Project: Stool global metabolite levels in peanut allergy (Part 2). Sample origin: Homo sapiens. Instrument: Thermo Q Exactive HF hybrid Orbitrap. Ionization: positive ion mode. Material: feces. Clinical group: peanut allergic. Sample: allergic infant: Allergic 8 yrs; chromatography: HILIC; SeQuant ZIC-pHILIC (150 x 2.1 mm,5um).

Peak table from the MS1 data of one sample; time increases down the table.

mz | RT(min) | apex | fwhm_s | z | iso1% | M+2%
199.0714 | 7.81 | 1.4e5 | 16 | - | - | -
107.8713 | 7.81 | 1.4e5 | 15 | - | - | -
164.0707 | 7.81 | 1.4e5 | 10 | - | - | -
190.0503 | 7.83 | 5.9e5 | 15 | - | - | -
206.1029 | 7.83 | 5.7e5 | 24 | - | - | -
158.0815 | 7.83 | 5.6e5 | 16 | - | - | -
240.1240 | 7.83 | 5.3e5 | 21 | - | - | -
266.1758 | 7.83 | 4.4e5 | 19 | - | - | -
315.1534 | 7.83 | 3.2e5 | 30 | - | - | -
122.0718 | 7.83 | 3.0e5 | 10 | - | - | -
245.1119 | 7.83 | 2.9e5 | 17 | - | - | -
244.1192 | 7.83 | 2.7e5 | 28 | - | - | -
311.1041 | 7.83 | 2.6e5 | 12 | - | - | -
287.1246 | 7.83 | 2.5e5 | 21 | - | - | -
141.0057 | 7.83 | 2.5e5 | 12 | - | - | -
323.2027 | 7.83 | 2.5e5 | 14 | - | - | -
200.1036 | 7.83 | 2.4e5 | 7 | - | - | -
128.1073 | 7.83 | 2.2e5 | 7 | - | - | -
311.1947 | 7.83 | 2.0e5 | 21 | - | - | -
256.1280 | 7.83 | 2.0e5 | 25 | - | - | -
220.1536 | 7.83 | 1.9e5 | 9 | - | - | -
322.1385 | 7.83 | 1.9e5 | 13 | - | - | -
142.0499 | 7.83 | 1.9e5 | 15 | - | - | -
208.0973 | 7.83 | 1.8e5 | 21 | - | - | -
305.1510 | 7.83 | 1.8e5 | 20 | - | - | -
318.1533 | 7.83 | 1.8e5 | 15 | - | - | -
156.1022 | 7.83 | 1.6e5 | 12 | - | - | -
141.0850 | 7.83 | 1.4e5 | 9 | - | - | -
170.1007 | 7.83 | 1.4e5 | 16 | - | - | -
268.1014 | 7.83 | 1.4e5 | 15 | - | - | -
186.1129 | 7.87 | 6.7e5 | 15 | 1 | 10 | -
95.0610 | 7.87 | 6.7e5 | 16 | - | - | -
217.1174 | 7.87 | 4.4e5 | 32 | - | - | -
204.0859 | 7.87 | 3.5e5 | 7 | - | - | -
244.1170 | 7.87 | 2.9e5 | 19 | - | - | -
214.0718 | 7.87 | 2.7e5 | 15 | - | - | -
227.1036 | 7.87 | 2.2e5 | 18 | - | - | -
351.2142 | 7.87 | 2.0e5 | 15 | - | - | -
160.0800 | 7.87 | 1.6e5 | 17 | - | - | -
318.1559 | 7.87 | 1.6e5 | 10 | - | - | -
